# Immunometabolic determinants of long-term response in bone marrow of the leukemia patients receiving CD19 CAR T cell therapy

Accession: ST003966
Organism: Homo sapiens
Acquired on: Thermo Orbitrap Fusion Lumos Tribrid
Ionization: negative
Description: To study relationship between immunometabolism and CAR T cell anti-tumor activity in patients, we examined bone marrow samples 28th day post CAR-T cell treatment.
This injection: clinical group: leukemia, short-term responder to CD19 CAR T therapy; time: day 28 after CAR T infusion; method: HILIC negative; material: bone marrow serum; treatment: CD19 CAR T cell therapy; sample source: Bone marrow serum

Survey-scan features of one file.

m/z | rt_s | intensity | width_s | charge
205.0829 | 525 | 6.1e5 | 3 | 1
286.9119 | 525 | 3.3e5 | 6 | -
115.0036 | 525 | 2.4e5 | 3 | -
309.1082 | 525 | 1.2e5 | 3 | -
286.9508 | 525 | 1.0e5 | 16 | -
235.9536 | 525 | 9.6e4 | 15 | -
336.9099 | 525 | 7.9e4 | 6 | -
336.9643 | 525 | 7.3e4 | 6 | -
313.9310 | 525 | 6.7e4 | 10 | -
374.8947 | 525 | 6.0e4 | 5 | -
234.9758 | 525 | 5.7e5 | 22 | -
154.9474 | 525 | 5.2e5 | 10 | -
292.8915 | 525 | 3.4e5 | 7 | -
254.9611 | 525 | 2.6e5 | 6 | -
223.0200 | 525 | 2.3e5 | 11 | -
236.9713 | 525 | 2.2e5 | 22 | -
173.9575 | 525 | 2.2e5 | 8 | -
358.9463 | 525 | 1.3e5 | 5 | -
387.0264 | 525 | 1.1e5 | 6 | -
146.9659 | 525 | 9.3e4 | 5 | -
116.9724 | 525 | 6.2e4 | 7 | -
254.9816 | 526 | 5.6e5 | 3 | 1
217.0030 | 526 | 4.4e5 | 22 | 1
96.9762 | 526 | 3.0e5 | 23 | -
305.0232 | 526 | 2.3e5 | 6 | -
232.9789 | 526 | 2.2e5 | 7 | -
314.9282 | 526 | 1.7e5 | 6 | 1
141.0202 | 526 | 1.5e5 | 23 | -
98.9719 | 526 | 1.3e5 | 19 | -
276.9429 | 526 | 1.2e5 | 7 | -
156.9975 | 526 | 1.0e5 | 19 | -
210.9691 | 526 | 8.5e4 | 10 | -
209.9341 | 526 | 7.0e4 | 7 | -
299.0062 | 526 | 6.5e4 | 7 | -
290.9423 | 526 | 6.0e4 | 6 | -
194.9887 | 526 | 1.4e5 | 19 | -
127.0013 | 526 | 9.2e4 | 11 | -
198.9860 | 526 | 7.8e4 | 7 | -
171.0064 | 527 | 1.2e5 | 3 | -
396.1149 | 527 | 7.2e4 | 3 | -
287.0125 | 528 | 2.1e5 | 6 | -
203.0302 | 529 | 7.0e5 | 3 | 1
205.0093 | 529 | 4.0e5 | 5 | 1
349.0259 | 529 | 3.4e5 | 3 | 1
269.9837 | 529 | 2.4e5 | 4 | -
285.0332 | 529 | 2.3e5 | 3 | 1
414.9979 | 529 | 1.6e5 | 3 | 1
351.0051 | 529 | 1.5e5 | 4 | -
137.0584 | 529 | 4.0e5 | 3 | 1
139.0377 | 529 | 3.5e5 | 5 | 1
284.9758 | 529 | 1.0e5 | 3 | -
268.0237 | 529 | 6.1e4 | 4 | -
262.9850 | 529 | 6.0e4 | 2 | -
256.0680 | 530 | 1.8e5 | 6 | 1
176.0441 | 530 | 2.9e5 | 7 | 1
166.9837 | 531 | 1.5e5 | 16 | -
248.1017 | 531 | 9.3e4 | 4 | -
121.0295 | 532 | 2.1e5 | 40 | -
258.0472 | 532 | 1.5e5 | 10 | -
345.1294 | 532 | 1.4e5 | 5 | -
358.0106 | 532 | 7.6e4 | 15 | -
236.0654 | 532 | 3.9e5 | 7 | 1
250.0809 | 532 | 3.7e5 | 5 | -
331.1138 | 532 | 1.9e5 | 5 | -
154.9474 | 533 | 3.8e5 | 6 | -
93.0458 | 533 | 1.2e5 | 7 | -
137.0356 | 533 | 6.1e4 | 10 | -
196.9943 | 533 | 2.8e5 | 6 | -
182.0320 | 533 | 1.7e5 | 6 | -
173.9575 | 533 | 1.6e5 | 5 | 1
254.9611 | 533 | 1.4e5 | 6 | -
342.0431 | 533 | 1.2e5 | 5 | -
275.0386 | 533 | 9.9e4 | 4 | -
314.9281 | 533 | 8.9e4 | 5 | -
288.9089 | 533 | 6.7e4 | 4 | -
193.0354 | 534 | 9.0e5 | 4 | -
292.8915 | 534 | 1.8e5 | 5 | -
131.0350 | 534 | 1.4e5 | 6 | -
256.9611 | 534 | 1.2e5 | 5 | -
178.0721 | 534 | 1.1e5 | 2 | -
157.0118 | 534 | 1.0e5 | 4 | -
286.9508 | 534 | 9.3e4 | 5 | -
253.0500 | 534 | 8.4e4 | 3 | -
267.0721 | 534 | 8.3e4 | 4 | -
310.9022 | 534 | 7.9e4 | 5 | -
210.9691 | 534 | 6.8e4 | 5 | -
341.9662 | 534 | 6.6e4 | 7 | -
370.0870 | 534 | 6.4e4 | 4 | -
232.9247 | 534 | 8.1e5 | 5 | -
270.0031 | 534 | 4.8e5 | 8 | 1
208.9346 | 534 | 3.5e5 | 4 | -
116.9285 | 534 | 2.2e5 | 7 | -
228.9966 | 534 | 1.9e5 | 4 | -
210.9314 | 534 | 1.6e5 | 4 | -
174.9542 | 534 | 1.6e5 | 6 | -
286.9120 | 534 | 1.4e5 | 4 | -
233.9243 | 534 | 1.2e5 | 5 | -
232.9791 | 534 | 1.2e5 | 5 | -
234.9213 | 534 | 1.1e5 | 5 | -
328.0276 | 534 | 9.5e4 | 5 | -
292.9459 | 534 | 8.4e4 | 5 | -
235.9536 | 534 | 7.9e4 | 4 | -
310.9999 | 534 | 6.6e4 | 3 | -
288.9467 | 534 | 6.2e4 | 4 | -
195.0508 | 535 | 8.0e5 | 6 | 1
117.0193 | 535 | 2.7e5 | 8 | -
175.0360 | 535 | 1.1e5 | 3 | -
132.0302 | 535 | 1.1e5 | 4 | -
165.0405 | 535 | 9.6e4 | 13 | -
110.0724 | 535 | 6.8e4 | 6 | -
102.0559 | 536 | 7.4e5 | 2 | 1
250.0309 | 536 | 6.2e5 | 2 | -
278.0517 | 536 | 5.9e4 | 7 | -
168.0278 | 536 | 8.7e5 | 2 | -
228.0490 | 536 | 3.0e5 | 2 | -
353.0105 | 536 | 1.5e5 | 11 | 1
357.0354 | 536 | 1.4e5 | 2 | -
75.0089 | 537 | 6.8e5 | 2 | -
138.9707 | 537 | 2.4e5 | 5 | -
363.9819 | 537 | 2.1e5 | 2 | -
456.8466 | 537 | 1.6e5 | 2 | -
308.0625 | 537 | 1.5e5 | 2 | -
147.0428 | 537 | 8.6e4 | 2 | -
168.9812 | 537 | 1.3e5 | 3 | -
138.9802 | 537 | 9.5e4 | 7 | -
239.0345 | 537 | 6.4e4 | 2 | -
207.0146 | 538 | 8.9e5 | 4 | 1
75.0087 | 538 | 8.6e5 | 4 | -
163.0249 | 538 | 5.6e5 | 3 | 1
105.0193 | 538 | 3.8e5 | 3 | -
88.9880 | 538 | 2.0e5 | 8 | -
510.8599 | 538 | 9.1e4 | 4 | -
414.8464 | 538 | 6.7e5 | 3 | -
210.9625 | 538 | 5.5e5 | 4 | -
196.8948 | 538 | 3.6e5 | 4 | -
158.9254 | 538 | 3.3e5 | 5 | -
278.9497 | 538 | 3.1e5 | 4 | -
390.9007 | 538 | 2.9e5 | 4 | -
512.8236 | 538 | 1.8e5 | 3 | -
275.0080 | 538 | 1.8e5 | 6 | -
436.8283 | 538 | 1.0e5 | 5 | -
316.8692 | 538 | 9.8e4 | 3 | -
294.9276 | 538 | 6.3e4 | 4 | -
304.9918 | 538 | 6.2e4 | 3 | -
198.9178 | 539 | 1.0e6 | 6 | -
412.8827 | 539 | 7.7e5 | 5 | -
334.8799 | 539 | 6.8e5 | 4 | 1
296.8949 | 539 | 1.6e5 | 5 | -
160.0616 | 539 | 1.4e5 | 2 | -
146.0096 | 539 | 6.9e4 | 3 | -
201.1357 | 539 | 6.7e4 | 8 | -
446.8206 | 539 | 5.9e4 | 5 | -
532.8419 | 540 | 9.2e4 | 6 | -
432.9774 | 540 | 7.9e4 | 6 | 1
254.9134 | 541 | 9.6e5 | 5 | -
336.8875 | 541 | 7.6e5 | 6 | -
236.9028 | 541 | 4.9e5 | 5 | -
178.9727 | 541 | 3.3e5 | 7 | -
318.8769 | 541 | 2.3e5 | 6 | -
353.0254 | 541 | 1.2e5 | 3 | -
264.0361 | 541 | 7.8e4 | 4 | -
298.9316 | 541 | 6.4e4 | 3 | -
174.9470 | 541 | 4.2e5 | 7 | -
217.0829 | 541 | 2.9e5 | 2 | -
96.9606 | 541 | 2.4e5 | 6 | -
279.0722 | 541 | 1.6e5 | 2 | -
252.0392 | 541 | 1.0e5 | 7 | -
314.8804 | 541 | 7.5e4 | 5 | -
198.9833 | 541 | 7.5e4 | 6 | -
307.9590 | 541 | 6.7e4 | 7 | -
115.0036 | 542 | 3.1e5 | 8 | -
114.0275 | 542 | 2.1e5 | 7 | -
217.0466 | 542 | 1.6e5 | 3 | -
311.1688 | 542 | 1.6e5 | 26 | -
113.0213 | 542 | 1.5e5 | 9 | -
300.0491 | 542 | 1.1e5 | 3 | -
273.0728 | 542 | 1.0e5 | 2 | -
215.0673 | 542 | 1.0e5 | 4 | -
297.1528 | 542 | 6.9e4 | 20 | -
539.9495 | 542 | 3.4e5 | 3 | 1
463.9542 | 542 | 3.4e5 | 6 | 1
389.0607 | 542 | 3.1e5 | 3 | -
561.9313 | 542 | 2.0e5 | 2 | -
176.0200 | 542 | 2.0e5 | 3 | -
294.0468 | 542 | 1.8e5 | 3 | -
104.0353 | 542 | 1.7e5 | 3 | -
247.0936 | 542 | 1.3e5 | 2 | -
229.0118 | 542 | 1.0e5 | 2 | -
203.0309 | 542 | 7.2e4 | 3 | -
103.0037 | 542 | 7.0e4 | 18 | -
195.0536 | 542 | 7.0e4 | 8 | -
441.9721 | 543 | 9.0e4 | 3 | -
376.9756 | 543 | 7.8e4 | 2 | -
450.9740 | 543 | 7.1e4 | 2 | -
162.9824 | 543 | 6.6e4 | 96 | -
374.9789 | 543 | 1.5e5 | 3 | -
89.0277 | 543 | 7.3e4 | 64 | -
186.1248 | 545 | 4.8e5 | 3 | -
247.0936 | 545 | 1.6e5 | 2 | -
348.0008 | 546 | 4.4e5 | 3 | -
461.9651 | 546 | 1.3e5 | 14 | -
343.1195 | 546 | 1.3e5 | 8 | -
344.0821 | 546 | 1.1e5 | 5 | -
350.9555 | 546 | 9.5e4 | 3 | -
351.0562 | 546 | 4.6e5 | 2 | -
345.0163 | 546 | 3.7e5 | 6 | -
786.9757 | 546 | 1.2e5 | 8 | -
341.9677 | 546 | 9.3e4 | 7 | -
337.2476 | 546 | 8.1e4 | 4 | -
159.1027 | 546 | 6.6e4 | 12 | -
351.9966 | 547 | 2.1e5 | 2 | -
344.0615 | 547 | 1.9e5 | 9 | -
687.0029 | 547 | 1.4e5 | 13 | -
171.9635 | 547 | 9.8e4 | 21 | -
172.1092 | 547 | 1.6e5 | 4 | -
129.0557 | 548 | 2.2e5 | 62 | -
166.9751 | 548 | 1.7e5 | 3 | -
344.0534 | 548 | 1.7e5 | 4 | -
178.2951 | 548 | 6.7e4 | 6 | -
203.0673 | 549 | 1.3e5 | 2 | -
185.0569 | 549 | 1.1e5 | 2 | -
119.0350 | 549 | 3.9e5 | 45 | -
168.9706 | 549 | 6.7e4 | 7 | -
159.1139 | 550 | 1.6e5 | 5 | -
425.9977 | 550 | 1.2e5 | 14 | -
145.0507 | 550 | 8.0e4 | 11 | -
113.0212 | 550 | 2.2e5 | 3 | -
155.0017 | 550 | 2.0e5 | 13 | -
171.0412 | 550 | 1.1e5 | 2 | -
309.1699 | 550 | 7.9e4 | 8 | -
293.1761 | 551 | 6.1e5 | 5 | 1
114.0275 | 551 | 3.0e5 | 4 | -
236.1055 | 551 | 1.3e5 | 5 | -
145.0618 | 551 | 1.2e5 | 3 | -
242.1763 | 551 | 8.0e4 | 5 | -
187.1201 | 551 | 1.3e5 | 4 | -
221.1548 | 551 | 1.1e5 | 7 | -
245.9837 | 551 | 7.4e4 | 9 | -
233.0780 | 552 | 2.1e5 | 3 | -
710.9814 | 552 | 6.7e4 | 12 | -
344.0900 | 553 | 1.3e5 | 5 | -
203.0673 | 553 | 2.4e5 | 2 | -
343.1151 | 553 | 1.0e5 | 12 | -
110.0248 | 553 | 6.1e4 | 18 | -
344.0475 | 554 | 3.7e5 | 10 | -
178.2953 | 554 | 2.3e5 | 4 | -
157.0870 | 554 | 1.4e5 | 72 | -
337.2455 | 554 | 1.1e5 | 5 | -
152.8867 | 554 | 9.4e4 | 6 | -
241.2172 | 554 | 7.2e4 | 11 | -
344.9718 | 554 | 2.6e5 | 7 | -
200.9729 | 554 | 1.7e5 | 10 | -
232.9754 | 554 | 1.3e5 | 13 | -
280.0433 | 554 | 1.2e5 | 2 | -
256.0152 | 555 | 1.0e6 | 18 | 1
112.0149 | 555 | 1.5e5 | 5 | -
123.9464 | 555 | 1.2e5 | 19 | -
152.8887 | 555 | 1.1e5 | 5 | -
254.0202 | 555 | 9.8e4 | 10 | -
85.7496 | 555 | 6.2e4 | 8 | -
688.9981 | 555 | 9.5e5 | 13 | 1
227.9839 | 555 | 7.1e5 | 11 | -
86.0003 | 555 | 5.9e5 | 19 | -
298.0099 | 555 | 4.4e5 | 19 | -
245.9945 | 555 | 3.0e5 | 18 | -
114.9330 | 555 | 2.2e5 | 3 | -
259.0224 | 555 | 1.9e5 | 3 | -
288.0047 | 555 | 1.8e5 | 12 | -
178.2986 | 555 | 1.5e5 | 6 | -
86.1245 | 555 | 1.1e5 | 17 | -
86.2491 | 555 | 1.0e5 | 11 | -
86.2507 | 555 | 9.9e4 | 18 | -
359.9911 | 555 | 9.4e4 | 4 | -
350.9974 | 555 | 7.2e4 | 10 | -
85.5015 | 555 | 6.4e4 | 17 | -
174.1014 | 555 | 6.3e4 | 5 | -
85.5002 | 555 | 5.9e4 | 17 | -
96.9600 | 556 | 8.6e5 | 2 | -
103.9202 | 556 | 3.0e5 | 19 | -
185.9493 | 556 | 1.9e5 | 18 | -
158.9623 | 556 | 1.4e5 | 8 | -
337.2400 | 556 | 1.1e5 | 7 | -
156.9829 | 556 | 1.1e5 | 11 | -
183.9941 | 556 | 8.1e4 | 9 | -
156.0778 | 556 | 7.7e4 | 2 | -
241.9993 | 556 | 7.6e4 | 13 | -
274.0251 | 556 | 6.7e4 | 19 | -
114.0275 | 556 | 8.5e5 | 5 | -
226.9761 | 556 | 6.5e5 | 18 | -
209.0303 | 556 | 2.0e5 | 6 | -
212.0253 | 556 | 1.6e5 | 18 | -
104.9280 | 556 | 1.4e5 | 18 | -
147.0299 | 556 | 1.4e5 | 32 | -
344.8739 | 556 | 1.4e5 | 8 | -
203.9600 | 556 | 1.4e5 | 18 | -
244.0153 | 556 | 1.2e5 | 18 | -
184.9415 | 556 | 9.5e4 | 10 | -
255.0069 | 556 | 9.3e4 | 11 | -
141.9596 | 556 | 7.6e4 | 10 | -
240.9917 | 556 | 7.3e4 | 15 | -
124.1219 | 557 | 1.0e6 | 96 | -
111.0087 | 557 | 1.0e6 | 7 | -
194.0386 | 557 | 9.2e5 | 7 | 1
133.0142 | 557 | 6.1e5 | 4 | -
348.9981 | 557 | 5.4e5 | 8 | 1
85.9986 | 557 | 4.6e5 | 19 | -
177.0343 | 557 | 2.0e5 | 7 | -
176.0281 | 557 | 1.1e5 | 10 | -
350.9555 | 557 | 1.1e5 | 6 | -
113.0213 | 558 | 7.0e5 | 7 | -
173.0092 | 558 | 3.2e5 | 7 | -
331.9954 | 558 | 1.4e5 | 10 | -
287.1098 | 558 | 1.3e5 | 8 | -
337.2462 | 558 | 1.2e5 | 6 | -
463.9442 | 558 | 7.5e4 | 2 | -
132.0382 | 558 | 7.5e4 | 8 | -
142.9672 | 558 | 7.0e4 | 10 | -
245.9710 | 558 | 6.8e4 | 18 | -
88.0484 | 558 | 6.2e4 | 6 | -
114.0276 | 558 | 8.3e5 | 3 | -
196.9232 | 558 | 4.9e5 | 2 | -
441.9625 | 558 | 3.4e5 | 3 | -
98.9643 | 558 | 2.9e5 | 3 | -
97.9595 | 558 | 2.2e5 | 3 | -
89.0212 | 558 | 1.0e5 | 7 | -
151.0550 | 558 | 9.1e4 | 8 | -
85.0295 | 558 | 8.3e4 | 12 | -
265.9199 | 558 | 7.3e4 | 2 | -
174.9375 | 559 | 3.5e5 | 3 | -
178.9507 | 559 | 2.7e5 | 2 | -
79.9573 | 559 | 2.6e5 | 3 | -
112.0151 | 559 | 2.5e5 | 6 | -
658.0569 | 560 | 2.4e5 | 6 | 1
274.1410 | 560 | 2.2e5 | 2 | -
486.0076 | 560 | 1.2e5 | 5 | -
273.0945 | 560 | 8.4e4 | 7 | -
395.0436 | 560 | 7.1e5 | 3 | 1
335.0354 | 560 | 5.1e5 | 3 | -
627.1138 | 560 | 3.3e5 | 3 | 1
178.2954 | 560 | 2.6e5 | 4 | -
343.0381 | 560 | 1.8e5 | 3 | -
269.0628 | 560 | 1.4e5 | 4 | -
267.0472 | 560 | 9.8e4 | 4 | -
78.2645 | 560 | 9.8e4 | 4 | -
184.0102 | 560 | 9.8e4 | 4 | -
253.0323 | 560 | 8.8e4 | 4 | -
78.2632 | 560 | 6.7e4 | 4 | -
81.9950 | 560 | 5.9e4 | 3 | -
156.0227 | 561 | 4.9e5 | 4 | 2
343.9486 | 561 | 3.8e5 | 2 | -
295.0418 | 561 | 1.2e5 | 5 | -
247.0936 | 562 | 5.8e5 | 2 | -
643.0921 | 562 | 4.0e5 | 2 | -
325.1846 | 562 | 2.0e5 | 18 | -
159.1140 | 562 | 1.5e5 | 3 | -
337.0208 | 562 | 1.4e5 | 2 | -
171.0663 | 562 | 1.4e5 | 9 | -
203.1036 | 562 | 1.2e5 | 2 | -
72.7720 | 562 | 1.1e5 | 3 | -
143.0713 | 562 | 1.0e5 | 164 | -
215.0673 | 562 | 1.0e5 | 3 | -
475.1369 | 562 | 8.8e4 | 2 | -
72.7708 | 562 | 8.2e4 | 3 | -
426.9983 | 562 | 6.1e5 | 4 | 1
273.0729 | 562 | 5.4e5 | 3 | -
340.0159 | 562 | 4.8e5 | 2 | 2
133.0142 | 562 | 3.9e5 | 5 | -
659.0693 | 562 | 3.9e5 | 2 | -
348.0035 | 562 | 3.9e5 | 2 | -
436.9783 | 562 | 3.4e5 | 5 | 1
332.0272 | 562 | 2.8e5 | 3 | -
412.0228 | 562 | 1.8e5 | 3 | -
301.0352 | 562 | 1.3e5 | 2 | -
302.1472 | 562 | 1.2e5 | 2 | -
440.9804 | 562 | 1.1e5 | 6 | -
311.0020 | 562 | 1.0e5 | 2 | -
82.2576 | 562 | 9.9e4 | 2 | -
243.0062 | 562 | 7.1e4 | 3 | -
351.0121 | 563 | 7.2e5 | 3 | -
73.0295 | 563 | 6.9e5 | 54 | -
103.0400 | 563 | 3.9e5 | 334 | -
184.9857 | 563 | 8.2e4 | 11 | -
461.1208 | 563 | 6.6e4 | 2 | -
353.0594 | 563 | 5.0e5 | 2 | -
274.1409 | 563 | 3.7e5 | 2 | -
289.0719 | 563 | 9.7e4 | 5 | -
448.9767 | 563 | 8.9e4 | 2 | -
247.0572 | 563 | 7.5e4 | 2 | -
311.1689 | 564 | 2.2e5 | 21 | 1
260.1252 | 564 | 1.0e5 | 2 | -
339.2003 | 564 | 8.5e4 | 21 | -
297.1530 | 564 | 8.0e4 | 20 | -
303.0876 | 564 | 6.6e4 | 12 | -
120.0125 | 565 | 3.9e5 | 3 | -
321.0073 | 565 | 3.5e5 | 5 | 1
175.0183 | 565 | 1.5e5 | 3 | -
318.0202 | 565 | 1.4e5 | 3 | -
394.0063 | 565 | 1.4e5 | 3 | -
378.0289 | 565 | 1.0e5 | 3 | -
151.9845 | 565 | 8.3e4 | 3 | -
